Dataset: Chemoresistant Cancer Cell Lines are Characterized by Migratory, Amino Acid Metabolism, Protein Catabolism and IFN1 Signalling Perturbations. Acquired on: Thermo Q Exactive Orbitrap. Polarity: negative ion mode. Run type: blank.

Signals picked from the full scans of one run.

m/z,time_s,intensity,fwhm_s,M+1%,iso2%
123.8968,236,1.9e5,179,-,-
184.9676,236,1.2e5,8,-,-
260.7957,237,1.1e5,10,-,-
369.7272,238,1.5e5,6,-,-
185.1179,238,1.2e5,17,-,-
115.0761,238,1.1e5,21,-,-
117.0554,238,1.1e5,5,-,-
211.0971,239,2.3e5,9,-,-
224.8015,239,1.8e5,37,-,-
456.6617,239,1.8e5,8,-,-
648.4960,239,1.5e5,5,-,-
232.8511,239,1.4e5,24,-,-
215.8356,239,1.4e5,14,-,-
479.6280,239,1.3e5,11,-,-
203.8186,240,2.3e5,11,-,-
188.8696,240,1.1e5,21,-,-
101.0606,240,1.1e5,12,-,-
225.1490,241,1.8e5,35,-,-
585.5223,241,1.6e5,5,-,-
221.1542,241,1.4e5,14,-,-
116.9286,241,1.3e5,9,-,-
253.2170,241,1.3e5,22,-,-
116.8940,242,1.6e5,8,-,-
186.8715,242,1.2e5,6,-,-
173.0451,242,1.2e5,11,-,-
203.7975,243,2.2e5,8,-,-
402.6655,243,2.0e5,24,-,-
336.6543,243,2.0e5,41,-,-
309.1730,243,1.9e5,27,-,-
311.7361,243,1.7e5,15,-,-
467.6608,243,1.6e5,14,-,-
198.9542,243,1.4e5,45,-,-
183.1385,243,1.4e5,42,-,-
163.0762,244,2.2e5,6,-,-
248.8192,244,1.4e5,15,-,-
116.9300,244,1.2e5,5,-,-
481.6281,245,1.7e5,21,-,-
534.4496,245,1.3e5,7,-,-
319.7603,246,1.3e5,12,-,-
376.7293,246,5.5e5,160,-,-
204.8978,246,1.7e5,14,-,-
135.0449,247,1.6e5,49,-,-
203.8141,248,3.0e5,16,-,-
391.6888,248,2.0e5,53,-,-
549.2702,248,1.8e5,15,-,-
477.6607,248,1.3e5,10,-,-
96.9390,249,1.7e5,8,-,-
566.5604,249,1.6e5,20,-,-
214.8593,249,1.1e5,18,-,-
320.7614,250,1.5e5,12,-,-
206.0463,250,1.4e5,26,-,-
135.9707,250,1.3e5,23,-,-
224.8015,251,1.8e5,17,-,-
129.0918,253,3.9e5,8,-,-
260.7958,254,1.3e5,15,-,-
257.2389,254,1.2e5,23,-,-
207.8656,255,2.0e5,13,-,-
203.8023,255,1.8e5,11,-,-
205.8672,256,7.1e5,24,-,-
171.1024,256,4.3e5,10,-,-
294.7922,256,1.9e5,23,-,-
213.8382,256,1.7e5,7,-,-
294.8279,256,1.7e5,7,-,-
164.0713,256,1.6e5,7,-,-
159.1024,256,1.3e5,9,-,-
585.5222,256,1.9e5,19,-,-
250.0360,256,1.2e5,16,-,-
87.0085,256,1.2e5,14,-,-
390.6988,257,3.1e5,58,-,-
322.7582,257,2.1e5,57,-,-
739.4291,257,2.0e5,39,-,-
248.8195,257,1.5e5,7,-,-
453.3353,257,1.5e5,14,-,-
117.0748,257,1.4e5,11,-,-
132.9293,257,1.2e5,15,-,-
116.9053,257,1.1e5,7,-,-
195.8718,258,1.4e5,24,-,-
229.1633,259,2.1e5,8,-,-
184.9676,259,1.7e5,17,-,-
124.9053,260,1.4e5,14,-,-
121.9495,260,1.2e5,5,-,-
289.7956,261,2.0e5,8,-,-
404.6625,261,1.8e5,23,-,-
648.4958,261,1.8e5,17,-,-
186.8308,261,1.2e5,13,-,-
302.7961,261,1.1e5,15,-,-
562.5647,262,1.5e5,15,-,-
310.7942,262,1.4e5,5,-,-
170.9966,263,1.5e5,13,-,-
467.6601,263,1.2e5,7,-,-
223.8096,264,1.7e5,10,-,-
394.7215,264,1.6e5,25,-,-
320.7616,264,1.5e5,16,-,-
130.0926,264,1.2e5,12,-,-
203.7978,265,3.2e5,12,-,-
188.8287,265,1.5e5,23,-,-
145.0868,266,1.8e5,5,-,-
159.0659,266,1.4e5,14,-,-
145.0442,266,1.4e5,6,-,-
173.0452,267,1.5e5,15,-,-
